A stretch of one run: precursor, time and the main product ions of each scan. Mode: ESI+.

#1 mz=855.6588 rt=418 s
184.075 | 11
341.305 | 52
627.531 | 1000
628.547 | 11
768.548 | 974
797.623 | 99
822.483 | 14
855.659 | 604

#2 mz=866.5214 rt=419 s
343.194 | 56
459.220 | 26
479.187 | 36
763.457 | 445
803.927 | 10
806.498 | 1000
866.515 | 141

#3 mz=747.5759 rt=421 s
184.073 | 1000
185.076 | 163
604.538 | 188
605.542 | 145
606.542 | 794

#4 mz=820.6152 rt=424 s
184.072 | 191
762.598 | 1000
820.625 | 743

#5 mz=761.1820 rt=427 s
125.001 | 67
184.071 | 1000
185.072 | 57
185.080 | 33
186.070 | 16
605.530 | 89
606.532 | 282

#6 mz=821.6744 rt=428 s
184.072 | 995
185.073 | 191
680.557 | 91
762.587 | 96
763.600 | 1000
763.649 | 67

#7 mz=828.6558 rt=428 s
184.074 | 127
629.536 | 12
768.616 | 33
770.606 | 1000
828.661 | 184

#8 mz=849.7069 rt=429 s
184.072 | 101
762.594 | 1000
791.634 | 25
849.707 | 76

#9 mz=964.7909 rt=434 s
411.973 | 17
413.266 | 171
413.292 | 17
574.509 | 1000
617.517 | 28
964.787 | 688

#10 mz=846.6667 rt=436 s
184.072 | 146
705.577 | 18
763.584 | 18
764.532 | 10
788.615 | 1000
811.644 | 12

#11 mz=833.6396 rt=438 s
605.542 | 16
650.585 | 116
746.576 | 15
773.465 | 10
774.518 | 6
774.574 | 159
833.646 | 1000

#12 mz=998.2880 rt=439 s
147.062 | 7
207.031 | 9
221.079 | 7
223.059 | 13
266.991 | 13
267.005 | 9
281.052 | 67
297.083 | 28
341.016 | 53
355.070 | 192
371.103 | 169
415.035 | 10
429.084 | 111
429.106 | 28
445.117 | 108
445.141 | 6
503.086 | 8
503.113 | 54
519.136 | 22
616.174 | 29
725.141 | 9
938.501 | 13
963.204 | 16
963.246 | 96
963.279 | 35
998.287 | 1000

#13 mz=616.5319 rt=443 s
100.124 | 25
102.128 | 238
250.258 | 22
269.004 | 41
282.024 | 84
283.006 | 42
311.062 | 44
483.127 | 55
487.329 | 37
497.145 | 56
497.173 | 19
498.134 | 241
498.165 | 49
556.491 | 39
557.158 | 1000
557.215 | 20
565.335 | 92
581.373 | 220
581.533 | 60
599.454 | 108
599.491 | 61
614.242 | 41
614.931 | 82
616.526 | 478

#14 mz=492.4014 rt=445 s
60.082 | 41
100.114 | 10
102.128 | 1000
149.024 | 15
221.121 | 14
251.039 | 15
251.057 | 18
307.109 | 50
363.173 | 105
419.229 | 90
419.251 | 19
475.294 | 124
475.323 | 40
490.851 | 10
492.399 | 431

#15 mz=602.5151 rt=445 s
88.078 | 18
88.113 | 451
602.514 | 1000

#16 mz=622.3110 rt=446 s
192.994 | 12
223.045 | 25
225.069 | 44
264.270 | 34
279.115 | 42
323.251 | 37
325.273 | 294
327.296 | 15
335.174 | 95
337.274 | 179
337.295 | 46
339.296 | 38
381.060 | 28
399.145 | 50
437.125 | 168
493.176 | 240
493.204 | 79
549.248 | 281
549.284 | 95
585.634 | 20
587.497 | 336
587.534 | 20
604.596 | 61
604.624 | 10
605.315 | 1000
605.504 | 217
605.534 | 21

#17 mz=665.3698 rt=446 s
159.078 | 94
177.094 | 49
215.142 | 138
223.051 | 52
241.056 | 51
252.266 | 44
259.072 | 79
264.266 | 297
271.201 | 28
271.214 | 35
279.110 | 87
282.279 | 39
297.121 | 63
301.151 | 44
305.034 | 34
315.135 | 56
335.176 | 61
353.184 | 36
361.094 | 69
417.149 | 49
447.228 | 38
493.174 | 38
511.199 | 134
518.528 | 33
530.522 | 31
530.541 | 60
548.535 | 1000
549.236 | 65
549.271 | 28
566.549 | 372
567.260 | 435
567.307 | 52
605.312 | 532
623.325 | 433
630.527 | 30
665.366 | 336

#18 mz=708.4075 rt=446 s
88.112 | 105
282.279 | 23
406.300 | 28
593.561 | 17
609.565 | 26
609.604 | 43
648.142 | 27
667.228 | 289
667.275 | 18
691.480 | 9
708.412 | 1000

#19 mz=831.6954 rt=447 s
184.070 | 165
387.299 | 11
388.284 | 15
445.327 | 31
465.333 | 12
519.245 | 13
603.533 | 37
744.572 | 41
771.564 | 10
771.620 | 5
773.578 | 16
773.606 | 10
773.639 | 81
773.657 | 16
793.516 | 11
814.633 | 16
831.687 | 1000

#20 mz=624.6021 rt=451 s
59.062 | 100
109.100 | 15
183.171 | 28
319.280 | 50
327.247 | 21
327.256 | 118
327.275 | 25
353.267 | 52
379.289 | 82
381.304 | 41
407.325 | 70
409.330 | 28
435.339 | 58
463.384 | 255
491.406 | 46
491.424 | 52
519.437 | 27
537.305 | 32
575.549 | 50
589.480 | 51
589.512 | 135
624.608 | 1000

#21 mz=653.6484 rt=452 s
88.112 | 236
88.119 | 101
297.284 | 37
548.534 | 151
566.550 | 51
636.375 | 272
653.653 | 1000

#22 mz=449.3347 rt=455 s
59.063 | 973
350.341 | 86
366.196 | 16
449.335 | 1000

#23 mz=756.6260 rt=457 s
184.069 | 214
227.130 | 79
271.239 | 69
294.335 | 72
337.272 | 546
339.295 | 129
363.288 | 273
363.311 | 60
364.250 | 100
364.290 | 775
365.287 | 197
365.306 | 120
367.321 | 131
390.269 | 62
392.289 | 263
392.306 | 125
393.290 | 382
394.308 | 63
394.331 | 56
425.338 | 65
482.378 | 69
483.364 | 796
551.498 | 148
559.502 | 166
565.537 | 208
615.530 | 87
615.551 | 69
615.572 | 399
641.574 | 80
700.493 | 83
700.533 | 1000
721.566 | 56
721.592 | 634
721.634 | 141
738.538 | 114
739.635 | 57

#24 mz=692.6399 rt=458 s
83.092 | 83
100.112 | 1000
319.197 | 225
320.190 | 50
322.210 | 75
375.212 | 81
376.222 | 109
577.519 | 661
632.432 | 35
632.461 | 141
632.486 | 176
632.551 | 141

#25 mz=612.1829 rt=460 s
73.052 | 9
221.085 | 66
222.075 | 16
222.094 | 10
223.076 | 5
223.092 | 16
265.027 | 11
266.996 | 28
267.996 | 57
268.987 | 11
269.003 | 80
281.045 | 20
282.063 | 23
283.048 | 73
313.272 | 74
314.275 | 55
315.284 | 59
338.271 | 116
339.268 | 6
339.279 | 19
339.290 | 6
339.309 | 13
355.067 | 154
356.066 | 75
357.063 | 305
402.973 | 24
402.992 | 35
416.049 | 28
491.048 | 31
538.228 | 32
575.508 | 25
576.496 | 37
576.511 | 17
577.509 | 382
577.547 | 25
612.176 | 1000

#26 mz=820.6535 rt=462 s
157.139 | 182
184.075 | 565
219.175 | 322
220.179 | 323
221.046 | 162
488.265 | 160
587.601 | 263
615.567 | 539
637.623 | 274
637.673 | 274
662.471 | 280
677.448 | 94
678.451 | 283
733.586 | 392
746.603 | 396
761.535 | 1000
761.608 | 300
761.630 | 400
790.593 | 611

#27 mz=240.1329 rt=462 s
85.041 | 381
103.034 | 19
127.053 | 32
127.086 | 792
156.079 | 47
163.076 | 12
180.976 | 13
198.084 | 126
240.135 | 1000

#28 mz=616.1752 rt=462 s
498.147 | 14
528.121 | 8
557.159 | 102
614.190 | 6
616.170 | 1000

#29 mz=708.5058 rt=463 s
88.111 | 16
88.118 | 31
89.117 | 6
195.005 | 8
325.212 | 16
334.180 | 37
495.256 | 91
495.280 | 10
551.331 | 137
607.378 | 182
607.405 | 114
642.498 | 15
663.451 | 527
667.227 | 45
708.505 | 1000

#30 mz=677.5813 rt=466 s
59.064 | 254
104.123 | 23
579.529 | 724
616.162 | 85
617.170 | 501
677.580 | 1000

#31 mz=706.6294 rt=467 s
88.110 | 683
88.120 | 94
413.261 | 408
579.519 | 362
688.638 | 132
706.621 | 1000

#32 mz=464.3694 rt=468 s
74.097 | 297
343.001 | 276
343.016 | 197
447.114 | 1000
464.374 | 206

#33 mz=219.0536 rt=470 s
54.988 | 49
71.959 | 13
98.976 | 1000
99.979 | 10
158.995 | 142
159.030 | 330
159.071 | 26
159.094 | 20
202.114 | 22
203.145 | 80
203.155 | 15

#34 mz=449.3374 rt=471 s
59.063 | 649
59.088 | 8
102.128 | 13
323.016 | 11
350.337 | 40
366.175 | 8
366.214 | 12
449.334 | 1000

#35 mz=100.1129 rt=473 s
53.043 | 40
54.897 | 17
55.057 | 894
58.029 | 11
58.068 | 59
59.066 | 12
83.087 | 681
100.113 | 1000

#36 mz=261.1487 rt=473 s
54.987 | 49
55.990 | 20
98.975 | 1000
99.977 | 198
140.000 | 189
141.003 | 138
141.039 | 273
158.997 | 295
159.030 | 158
160.000 | 72
160.032 | 170
178.057 | 24
201.019 | 203
201.060 | 146
244.127 | 70
244.133 | 42

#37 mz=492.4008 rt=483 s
60.082 | 25
88.115 | 12
102.128 | 1000
104.121 | 11
149.021 | 51
251.045 | 70
307.105 | 77
363.173 | 178
363.193 | 32
391.280 | 11
419.237 | 128
475.280 | 71
475.296 | 101
475.322 | 27
492.401 | 557

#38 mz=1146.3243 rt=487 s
207.026 | 6
223.067 | 8
266.999 | 19
281.039 | 40
281.055 | 22
341.019 | 56
355.068 | 101
369.120 | 18
371.101 | 87
429.089 | 126
445.093 | 6
445.114 | 102
503.109 | 43
519.138 | 12
577.110 | 16
667.528 | 31
779.623 | 8
835.149 | 14
835.178 | 15
835.193 | 14
835.669 | 51
836.174 | 32
837.694 | 23
838.679 | 8
889.218 | 12
978.623 | 8
1086.623 | 18
1086.666 | 23
1111.280 | 159
1111.309 | 52
1146.326 | 1000

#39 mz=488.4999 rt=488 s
89.060 | 43
107.071 | 334
133.084 | 212
162.950 | 151
165.090 | 101
222.021 | 78
233.188 | 100
264.259 | 21
277.213 | 87
289.280 | 145
359.202 | 162
419.324 | 290
427.325 | 190
427.827 | 245
428.328 | 1000
471.329 | 795
471.476 | 243
486.828 | 116
488.499 | 755

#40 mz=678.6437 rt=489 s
59.063 | 103
100.112 | 15
262.278 | 37
294.280 | 52
341.307 | 42
379.287 | 235
379.313 | 15
381.301 | 407
407.314 | 276
463.397 | 65
489.390 | 117
491.395 | 33
491.419 | 67
573.491 | 126
580.527 | 145
601.496 | 55
601.521 | 120
618.181 | 37
643.531 | 57
678.652 | 1000

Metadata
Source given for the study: Homo sapiens
Project: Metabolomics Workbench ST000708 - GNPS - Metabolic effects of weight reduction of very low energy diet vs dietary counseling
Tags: Metabolomics Workbench, ST000708, MS analysis
MassIVE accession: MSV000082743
